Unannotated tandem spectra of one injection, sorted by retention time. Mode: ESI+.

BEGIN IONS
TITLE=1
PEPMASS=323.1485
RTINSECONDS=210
119.085 27
121.064 19
151.048 25
155.075 33
193.061 22
203.144 21
209.122 30
226.030 20
261.103 21
284.262 21
288.150 22
305.170 31
317.038 19
317.066 26
317.101 88
318.106 22
321.166 59
323.144 100
END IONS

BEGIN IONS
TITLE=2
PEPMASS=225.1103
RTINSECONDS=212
81.019 16
95.080 14
109.031 21
109.106 13
119.092 19
133.064 19
141.094 17
151.100 15
161.093 18
165.085 14
171.064 16
179.088 15
199.058 14
207.099 19
209.117 24
209.151 25
211.101 13
225.109 100
END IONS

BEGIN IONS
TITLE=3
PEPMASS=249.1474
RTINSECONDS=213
91.051 1
117.090 6
139.100 3
175.109 3
187.075 3
197.001 2
204.129 3
213.124 3
216.093 3
230.150 4
247.093 3
249.145 100
END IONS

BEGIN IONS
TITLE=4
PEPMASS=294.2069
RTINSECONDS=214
103.052 13
105.071 20
135.117 10
136.916 9
143.104 10
151.113 10
163.077 12
192.105 15
196.988 9
215.021 11
223.062 10
234.141 15
234.177 36
235.169 12
235.195 9
247.186 9
276.174 9
294.211 100
END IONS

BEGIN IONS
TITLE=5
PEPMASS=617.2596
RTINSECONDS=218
81.034 20
171.099 28
189.130 19
195.086 20
261.098 17
263.160 25
277.087 19
283.195 17
289.145 17
303.714 19
337.115 32
365.105 21
372.037 18
407.159 24
459.127 18
555.147 18
615.240 53
617.267 100
END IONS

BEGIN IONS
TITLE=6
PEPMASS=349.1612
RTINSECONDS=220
95.088 14
121.067 18
163.076 34
179.064 16
179.087 18
184.045 17
203.126 14
211.106 13
211.127 19
232.153 14
249.150 15
250.130 14
293.095 13
303.209 13
332.187 14
333.204 22
347.246 14
349.164 100
END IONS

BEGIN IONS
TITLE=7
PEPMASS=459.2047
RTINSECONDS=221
172.059 5
184.141 6
185.145 6
227.130 6
233.025 6
233.080 100
234.078 12
237.168 7
249.110 66
249.149 7
250.118 22
269.150 5
277.177 5
277.217 6
293.208 5
301.163 6
308.058 5
457.196 7
END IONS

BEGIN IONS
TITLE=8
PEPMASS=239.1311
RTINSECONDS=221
95.087 20
105.019 33
105.040 33
117.086 35
163.042 28
163.069 100
164.070 34
168.051 23
187.143 14
197.006 23
200.142 31
211.133 21
END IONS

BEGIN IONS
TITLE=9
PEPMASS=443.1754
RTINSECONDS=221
99.082 6
145.097 6
163.064 6
177.100 6
184.117 6
233.007 6
233.080 100
234.078 19
247.058 7
255.289 7
261.107 6
293.197 9
295.134 8
310.086 6
327.198 6
425.227 9
427.177 7
441.196 10
END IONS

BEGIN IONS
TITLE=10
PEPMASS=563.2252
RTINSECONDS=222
144.107 6
179.073 6
234.076 11
248.093 6
249.111 6
249.148 6
299.168 6
325.194 6
331.178 6
337.039 6
337.105 100
338.107 15
353.229 7
365.130 19
421.145 6
423.140 6
467.168 8
495.282 6
END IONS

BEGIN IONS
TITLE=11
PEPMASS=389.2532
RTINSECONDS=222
102.042 6
175.076 7
188.101 6
204.057 6
207.135 7
234.073 6
239.078 6
247.071 7
274.097 7
288.182 7
304.069 8
305.088 9
337.104 12
341.146 8
351.118 10
369.121 13
373.185 7
389.251 100
END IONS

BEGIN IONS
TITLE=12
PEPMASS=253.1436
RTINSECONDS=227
97.069 9
105.060 9
107.087 8
111.115 14
125.026 11
125.102 8
141.082 12
171.144 8
191.054 9
209.150 9
215.059 11
234.161 10
235.167 14
236.228 10
242.096 13
251.098 8
251.148 9
253.140 100
END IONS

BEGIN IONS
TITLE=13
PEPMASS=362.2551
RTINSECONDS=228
83.088 41
110.094 15
115.114 15
135.122 17
158.121 19
163.069 100
164.075 33
172.125 15
173.119 23
189.117 17
191.103 21
196.107 15
196.135 40
208.128 23
244.153 26
329.100 17
355.661 17
360.206 17
END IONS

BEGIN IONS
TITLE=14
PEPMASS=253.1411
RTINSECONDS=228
97.063 57
150.099 44
151.118 66
159.043 71
165.047 48
170.046 100
177.102 66
178.100 82
207.145 92
223.075 80
223.134 67
234.113 61
235.142 71
END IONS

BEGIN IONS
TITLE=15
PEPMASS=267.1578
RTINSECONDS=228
135.123 93
149.141 100
153.090 27
197.012 59
197.129 90
204.139 79
207.144 84
209.164 60
212.947 91
231.131 51
249.136 40
251.139 74
265.143 55
END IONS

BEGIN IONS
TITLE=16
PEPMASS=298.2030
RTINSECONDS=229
97.031 24
106.068 18
109.069 27
148.090 19
149.107 23
171.084 19
175.108 37
180.129 20
193.069 25
211.035 20
239.242 23
245.159 22
253.078 19
263.160 20
280.192 19
290.202 22
296.247 24
298.201 100
END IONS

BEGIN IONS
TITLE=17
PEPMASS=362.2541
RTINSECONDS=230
109.072 12
115.116 17
125.081 22
163.075 100
164.081 34
165.079 15
173.117 20
174.119 12
187.131 17
196.129 20
201.124 12
214.106 18
214.149 14
243.103 16
244.159 19
256.183 13
260.115 12
362.259 71
END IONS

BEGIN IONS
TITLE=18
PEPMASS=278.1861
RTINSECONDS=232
81.067 24
115.106 31
121.092 20
137.099 25
151.127 22
155.113 23
179.133 26
202.149 23
232.177 35
233.135 28
234.094 25
234.126 100
235.123 53
248.151 35
249.150 56
250.143 23
260.143 44
260.159 37
END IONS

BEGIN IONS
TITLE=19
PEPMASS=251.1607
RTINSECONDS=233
120.074 4
151.072 4
157.096 10
164.200 2
171.116 5
173.092 6
176.997 5
186.087 6
193.079 7
221.210 4
233.150 6
251.161 100
END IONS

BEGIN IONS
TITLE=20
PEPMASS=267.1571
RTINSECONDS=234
107.079 10
131.088 19
133.104 7
137.140 11
167.106 6
179.118 9
183.069 9
188.080 8
195.111 7
195.140 18
225.016 7
227.090 8
230.820 7
231.204 8
249.090 10
249.122 9
265.171 11
267.154 100
END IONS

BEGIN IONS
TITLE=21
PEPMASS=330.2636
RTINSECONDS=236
105.042 11
129.072 10
133.104 12
142.091 10
149.061 100
172.138 10
182.150 14
184.086 10
184.137 50
202.142 51
222.115 12
251.168 11
261.112 10
295.194 10
295.225 11
297.236 12
312.204 10
312.247 13
END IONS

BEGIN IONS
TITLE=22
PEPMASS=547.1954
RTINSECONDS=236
109.066 6
149.059 10
163.067 5
181.109 5
185.118 4
213.154 5
233.073 18
261.116 13
307.146 8
307.182 5
324.042 4
329.140 6
335.192 6
337.104 100
338.101 28
544.245 5
545.322 5
545.379 5
END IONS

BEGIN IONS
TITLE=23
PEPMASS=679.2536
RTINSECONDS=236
95.086 4
151.074 5
179.104 6
203.141 4
261.104 5
273.136 5
279.179 7
337.037 5
337.103 63
338.108 19
363.223 6
365.139 100
366.140 40
367.109 6
367.140 4
369.203 5
378.142 5
589.276 5
END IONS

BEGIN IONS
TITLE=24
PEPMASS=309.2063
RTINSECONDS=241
95.050 53
109.102 60
144.138 59
159.120 59
169.064 57
189.112 61
197.141 50
209.153 50
213.138 57
221.146 67
235.120 47
251.133 51
265.068 50
273.190 64
293.214 76
307.152 53
307.188 100
307.210 50
END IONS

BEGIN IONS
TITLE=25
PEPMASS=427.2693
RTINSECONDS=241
105.076 15
111.084 18
113.035 16
139.077 15
151.073 14
175.138 16
191.097 15
224.148 27
241.197 18
259.116 14
261.106 25
270.996 14
283.142 14
288.102 15
295.090 15
391.233 25
425.238 25
427.270 100
END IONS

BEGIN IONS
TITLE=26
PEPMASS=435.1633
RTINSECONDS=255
175.116 2
176.111 1
227.130 1
233.063 1
235.133 5
236.137 1
243.098 1
261.114 1
295.151 1
296.164 1
317.130 1
377.158 5
378.157 1
406.123 1
433.198 1
433.251 4
433.289 1
435.161 100
END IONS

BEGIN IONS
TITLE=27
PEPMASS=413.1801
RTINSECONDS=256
117.073 24
137.080 20
143.106 16
149.062 100
175.112 22
180.114 16
185.118 18
200.197 25
203.060 17
224.206 18
235.128 59
277.220 17
280.133 16
295.156 26
308.105 16
310.161 17
335.157 24
398.318 20
END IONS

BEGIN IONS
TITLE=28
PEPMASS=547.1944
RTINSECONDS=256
144.050 3
161.061 3
209.113 3
233.077 16
245.091 3
258.170 3
261.114 6
262.121 4
265.146 3
295.156 3
319.246 4
337.108 100
338.112 17
345.159 3
352.962 3
379.177 3
480.207 4
503.237 3
END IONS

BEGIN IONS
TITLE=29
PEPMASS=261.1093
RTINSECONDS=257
259.096 5
261.110 100
END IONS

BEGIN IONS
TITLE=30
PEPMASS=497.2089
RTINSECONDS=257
107.087 2
111.079 3
149.065 2
165.132 2
180.094 2
258.158 2
258.987 3
259.094 100
260.065 3
260.100 15
261.110 60
262.116 10
377.158 2
377.231 2
446.297 2
451.241 2
495.297 2
497.209 11
END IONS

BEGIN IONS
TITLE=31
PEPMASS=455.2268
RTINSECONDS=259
114.060 53
124.078 78
130.127 62
142.087 89
159.124 68
163.076 100
172.139 57
284.234 52
297.171 86
302.164 65
311.190 69
329.181 50
335.223 61
355.174 64
397.255 65
401.083 54
439.325 55
453.206 53
END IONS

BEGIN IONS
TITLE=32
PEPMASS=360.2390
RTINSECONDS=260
88.039 12
109.103 10
119.091 7
123.028 8
127.076 7
155.092 12
163.078 100
164.080 29
170.114 8
172.134 9
206.118 9
230.188 7
255.102 13
325.192 10
341.206 7
358.150 8
358.186 16
358.229 31
END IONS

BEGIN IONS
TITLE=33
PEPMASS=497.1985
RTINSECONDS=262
117.059 4
175.113 4
223.050 4
233.073 4
235.128 10
261.110 100
262.113 15
280.217 4
290.196 4
332.162 5
336.208 4
338.111 5
352.245 5
370.246 16
377.170 7
437.165 6
495.249 5
497.198 53
END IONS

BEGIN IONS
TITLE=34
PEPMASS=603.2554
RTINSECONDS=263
97.098 5
133.082 6
133.104 5
209.148 5
245.059 4
261.110 45
262.116 12
263.136 6
269.086 5
310.225 4
337.079 6
363.166 5
365.140 100
366.135 23
367.140 8
404.157 5
486.196 5
566.253 5
END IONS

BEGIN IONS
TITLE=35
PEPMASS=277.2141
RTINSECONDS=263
105.075 52
108.085 38
109.103 100
157.063 25
161.128 54
164.021 15
191.074 43
192.060 43
197.035 51
205.116 44
211.062 39
233.280 20
234.122 20
238.095 36
241.183 11
259.200 18
END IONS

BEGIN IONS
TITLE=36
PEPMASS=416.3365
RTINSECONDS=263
88.112 10
130.111 12
130.127 35
155.105 15
189.115 11
221.175 10
227.127 12
230.149 10
261.116 23
277.167 10
302.244 14
303.241 15
311.222 21
369.250 11
399.171 11
414.164 11
414.327 20
416.343 100
END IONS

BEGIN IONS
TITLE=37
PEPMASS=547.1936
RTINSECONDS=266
105.034 2
183.142 2
211.132 2
219.097 2
227.119 2
233.082 19
251.114 2
261.111 3
283.072 2
301.075 2
335.186 5
337.106 100
338.107 21
339.097 5
371.168 3
411.261 2
511.339 2
545.330 2
END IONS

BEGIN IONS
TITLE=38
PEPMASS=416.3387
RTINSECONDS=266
130.123 100
133.101 35
230.177 35
230.215 53
233.058 49
233.077 46
245.136 47
261.103 45
284.215 35
285.109 37
295.144 37
302.232 33
336.262 34
337.104 49
399.249 34
401.236 72
401.262 49
414.287 35
END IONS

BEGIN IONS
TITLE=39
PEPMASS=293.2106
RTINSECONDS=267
99.049 40
109.081 35
125.097 43
151.066 44
161.105 35
161.138 33
164.145 86
165.056 33
173.099 33
183.089 35
189.166 33
195.070 44
209.119 35
249.151 41
274.149 53
275.205 100
276.197 34
277.231 35
END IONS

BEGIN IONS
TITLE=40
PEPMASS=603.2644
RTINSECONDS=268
239.136 4
261.058 4
261.110 35
290.144 4
293.186 4
303.166 6
335.188 5
337.098 4
338.159 4
365.136 100
366.126 16
366.208 5
367.150 10
367.178 8
385.174 5
391.204 4
587.385 5
600.385 5
END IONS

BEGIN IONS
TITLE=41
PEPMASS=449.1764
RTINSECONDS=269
111.046 6
164.089 7
164.108 6
165.099 6
223.097 7
229.129 6
233.078 10
235.111 7
275.098 6
287.187 6
290.180 6
291.101 6
307.125 5
333.199 7
379.243 7
445.992 6
447.207 24
449.172 100
END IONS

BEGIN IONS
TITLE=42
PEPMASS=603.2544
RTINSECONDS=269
163.078 6
167.115 6
189.116 9
217.072 6
227.158 6
233.073 6
261.054 8
261.110 45
262.110 5
285.095 8
291.154 6
323.173 6
337.101 8
354.154 6
365.136 100
365.188 9
366.147 20
367.116 6
END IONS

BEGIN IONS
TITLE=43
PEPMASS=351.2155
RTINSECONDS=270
95.051 30
125.097 25
191.108 24
197.015 28
199.119 37
200.125 27
211.118 24
219.104 25
221.120 52
246.079 29
251.137 27
278.220 31
293.089 28
293.201 24
317.211 23
333.211 67
349.145 28
349.201 100
END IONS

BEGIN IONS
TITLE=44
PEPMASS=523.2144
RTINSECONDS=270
125.066 7
201.136 10
237.139 7
250.121 7
250.145 7
250.932 8
261.079 11
262.109 7
283.133 12
337.106 7
344.231 7
403.173 7
463.195 17
464.204 7
505.276 9
521.270 10
521.335 13
523.217 100
END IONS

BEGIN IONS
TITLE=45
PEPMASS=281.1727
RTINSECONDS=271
119.085 15
135.123 30
165.091 18
166.146 18
181.122 14
203.150 11
213.192 18
231.096 14
237.024 11
247.263 11
262.183 12
263.084 23
263.172 22
264.160 14
267.060 20
279.196 14
279.243 32
281.171 100
END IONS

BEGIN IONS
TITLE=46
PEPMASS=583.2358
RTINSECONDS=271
115.052 7
131.085 7
183.100 7
201.136 7
234.104 6
338.123 6
343.141 7
349.130 6
463.192 15
464.215 7
523.095 6
523.190 13
523.209 13
524.208 6
579.343 6
580.334 8
581.358 8
583.228 100
END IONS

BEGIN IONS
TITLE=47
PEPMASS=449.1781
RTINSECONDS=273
164.111 11
167.072 5
181.146 5
229.081 6
233.098 5
235.166 6
239.133 9
246.122 5
261.110 7
262.145 6
317.148 6
336.172 5
432.290 5
433.227 5
446.283 5
447.231 8
447.264 7
449.179 100
END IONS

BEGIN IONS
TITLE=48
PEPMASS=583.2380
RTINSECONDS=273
95.050 8
201.124 10
219.140 9
233.081 6
261.108 6
267.155 11
283.129 12
343.135 6
347.184 7
371.190 5
463.190 34
523.117 8
523.212 26
524.224 5
580.310 6
581.285 12
581.362 7
583.240 100
END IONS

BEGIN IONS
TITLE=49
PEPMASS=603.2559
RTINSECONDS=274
99.043 5
117.068 4
171.137 6
175.134 5
201.128 5
222.055 5
227.094 5
261.106 25
262.116 7
291.150 6
293.170 5
338.112 5
343.223 5
363.212 5
365.129 100
366.130 15
409.075 5
601.314 5
END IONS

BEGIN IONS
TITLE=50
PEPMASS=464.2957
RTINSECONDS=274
137.096 28
149.044 24
153.099 23
165.061 40
167.065 25
168.062 62
169.069 77
170.085 100
185.107 32
189.123 29
237.075 33
252.118 24
277.190 32
318.146 34
382.141 24
387.197 26
426.172 26
462.231 29
END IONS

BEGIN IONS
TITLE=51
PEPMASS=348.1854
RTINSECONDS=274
121.083 36
122.101 61
154.103 37
166.166 46
176.129 37
178.134 40
179.127 36
189.119 47
224.063 36
235.100 39
253.060 36
260.107 38
284.195 35
294.186 36
311.234 43
327.100 39
331.152 41
348.188 100
END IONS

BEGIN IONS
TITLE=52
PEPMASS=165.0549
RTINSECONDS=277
95.090 5
109.106 5
121.023 13
121.928 2
138.009 2
165.051 100
END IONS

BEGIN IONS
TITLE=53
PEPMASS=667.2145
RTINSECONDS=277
79.056 2
83.053 2
109.066 2
119.082 2
209.131 4
323.183 2
333.169 3
335.184 5
337.104 60
338.108 8
352.188 2
352.998 3
353.100 100
353.223 4
354.108 20
354.163 2
363.117 2
365.137 4
END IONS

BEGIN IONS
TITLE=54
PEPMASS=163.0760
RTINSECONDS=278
105.010 51
105.036 100
END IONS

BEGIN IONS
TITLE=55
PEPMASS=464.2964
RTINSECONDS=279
155.098 10
161.132 11
168.065 33
169.079 45
170.081 100
171.084 36
173.131 11
179.090 9
218.173 10
238.115 9
249.113 9
277.218 31
290.209 29
291.212 17
295.237 15
373.143 11
414.184 11
462.319 18
END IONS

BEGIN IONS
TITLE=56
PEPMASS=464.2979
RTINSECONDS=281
97.067 25
155.056 15
168.067 74
169.036 18
169.072 88
170.079 100
220.143 18
236.102 13
245.034 16
245.075 39
249.103 15
272.206 16
288.198 16
292.192 39
311.041 13
320.203 18
364.209 61
462.355 14
END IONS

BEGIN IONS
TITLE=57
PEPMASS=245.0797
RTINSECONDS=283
126.097 19
146.093 16
146.116 38
167.119 15
169.157 14
183.082 17
199.175 13
215.008 19
215.034 16
220.981 9
226.173 7
227.135 20
233.211 5
245.082 100
END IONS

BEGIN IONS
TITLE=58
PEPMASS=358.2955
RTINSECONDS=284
81.068 11
107.047 16
111.082 10
112.041 19
121.095 14
124.041 10
133.102 10
149.065 17
162.107 11
163.046 18
163.077 73
169.090 12
187.096 18
197.109 25
222.108 33
301.203 10
317.085 12
358.295 100
END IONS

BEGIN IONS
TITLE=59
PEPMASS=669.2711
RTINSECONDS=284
185.130 5
227.150 8
287.163 4
337.102 11
353.099 13
353.185 5
354.236 4
365.132 4
369.167 5
429.182 5
430.190 4
489.195 4
549.189 5
549.237 14
609.196 5
609.249 29
610.257 6
669.274 100
END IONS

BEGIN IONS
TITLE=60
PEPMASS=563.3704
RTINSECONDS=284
125.097 7
189.115 7
194.153 6
201.044 5
219.109 7
233.073 7
293.176 8
321.102 6
323.150 6
323.191 9
337.103 10
353.174 5
366.130 6
372.154 6
390.216 6
495.219 5
504.297 5
563.374 100
END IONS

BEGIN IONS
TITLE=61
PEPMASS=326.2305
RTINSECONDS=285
95.071 44
100.084 59
117.065 38
135.042 38
157.104 49
171.093 41
181.125 39
189.108 40
200.166 62
201.088 43
209.118 55
289.172 100
290.205 56
291.188 46
307.163 44
307.190 86
310.202 42
324.188 47
END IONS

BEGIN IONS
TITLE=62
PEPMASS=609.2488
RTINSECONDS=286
155.088 14
189.065 14
205.157 14
261.049 13
300.247 16
300.291 100
315.150 13
337.102 63
365.141 51
367.205 17
379.122 13
467.150 14
490.200 13
550.215 15
571.300 13
607.284 15
607.352 18
609.244 70
END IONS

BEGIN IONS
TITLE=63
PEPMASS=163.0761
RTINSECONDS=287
105.034 19
163.075 100
END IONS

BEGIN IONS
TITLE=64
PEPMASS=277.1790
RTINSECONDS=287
95.045 8
95.080 8
96.997 8
114.087 6
121.102 8
151.148 6
167.098 6
175.117 9
190.084 5
191.122 7
205.102 6
209.150 6
219.128 10
258.092 6
261.132 5
261.220 6
275.193 5
277.182 100
END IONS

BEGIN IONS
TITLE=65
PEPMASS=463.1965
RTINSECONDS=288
170.083 20
231.180 3
233.085 3
247.131 6
261.110 4
292.194 4
347.107 8
382.236 3
387.187 3
401.166 3
432.271 16
433.221 3
447.247 3
460.338 3
461.219 4
461.259 4
461.304 3
463.195 100
END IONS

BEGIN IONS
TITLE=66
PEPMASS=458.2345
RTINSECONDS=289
117.078 27
125.097 25
129.048 28
135.117 54
149.031 28
149.061 100
163.060 33
163.072 30
173.077 28
231.120 37
233.074 40
269.182 33
307.121 52
321.172 29
335.079 31
397.264 27
418.222 30
439.268 26
END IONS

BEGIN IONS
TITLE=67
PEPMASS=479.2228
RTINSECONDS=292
109.091 4
122.071 4
124.089 5
141.098 5
163.113 4
164.106 5
195.129 4
231.064 4
232.964 4
233.078 100
234.082 15
269.103 6
269.135 23
271.123 4
292.090 4
319.193 4
463.356 8
477.278 4
END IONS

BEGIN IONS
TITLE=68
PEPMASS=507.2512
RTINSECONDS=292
107.049 3
121.097 3
124.074 4
230.122 3
251.051 3
255.159 3
259.093 5
261.111 100
262.111 26
267.147 3
269.146 14
271.107 3
273.185 3
317.153 3
351.207 3
469.134 3
505.251 6
505.374 4
END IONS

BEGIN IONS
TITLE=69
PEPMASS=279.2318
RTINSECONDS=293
93.070 39
95.087 56
111.115 40
113.078 36
113.097 100
114.066 31
121.100 31
123.121 57
133.095 36
134.104 31
139.106 29
153.126 32
163.145 42
181.125 50
187.142 36
261.220 36
263.234 34
277.217 57
END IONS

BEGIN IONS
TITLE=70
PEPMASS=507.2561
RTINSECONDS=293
160.994 13
167.059 13
188.143 15
219.117 14
233.075 23
261.109 100
262.113 36
267.109 15
277.214 27
291.163 13
299.114 13
320.174 15
340.093 18
444.229 15
504.299 14
505.244 16
505.286 20
505.314 34
END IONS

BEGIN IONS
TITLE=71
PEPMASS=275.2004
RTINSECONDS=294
93.072 77
107.045 27
121.068 33
130.072 31
149.138 51
163.148 87
191.144 36
193.204 27
205.153 29
213.166 34
229.184 30
239.171 27
239.202 44
241.114 27
247.103 68
248.207 34
257.174 64
275.197 100
END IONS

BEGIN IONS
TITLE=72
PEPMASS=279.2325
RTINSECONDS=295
95.084 7
109.100 12
119.087 10
121.086 8
125.061 9
127.114 9
137.136 13
149.131 10
151.117 8
155.084 7
163.112 10
169.174 9
233.226 15
243.214 11
261.219 22
262.224 8
277.148 9
279.236 100
END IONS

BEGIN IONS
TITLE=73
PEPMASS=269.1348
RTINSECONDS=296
93.071 12
95.073 11
105.067 11
109.088 11
113.099 13
138.064 10
143.072 10
155.113 12
163.079 24
164.082 9
177.058 11
177.118 22
209.076 13
243.128 11
251.135 11
253.167 16
267.152 19
269.134 100
END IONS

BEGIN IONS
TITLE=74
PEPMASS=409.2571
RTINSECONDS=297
89.058 8
98.031 8
125.100 10
160.114 9
192.156 7
195.030 9
205.118 7
205.180 10
233.077 15
261.179 7
262.113 9
272.094 7
273.147 7
293.140 6
325.202 7
339.225 8
361.123 9
409.259 100
END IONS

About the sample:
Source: Homo sapiens
MS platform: maXis
Study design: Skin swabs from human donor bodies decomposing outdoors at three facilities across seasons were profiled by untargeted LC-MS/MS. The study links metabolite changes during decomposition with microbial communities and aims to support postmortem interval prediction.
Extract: 80% methanol
Method: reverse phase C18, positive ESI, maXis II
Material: skin swab
Clinical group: deceased
Treatment: decomposition of donor body outdoors
Data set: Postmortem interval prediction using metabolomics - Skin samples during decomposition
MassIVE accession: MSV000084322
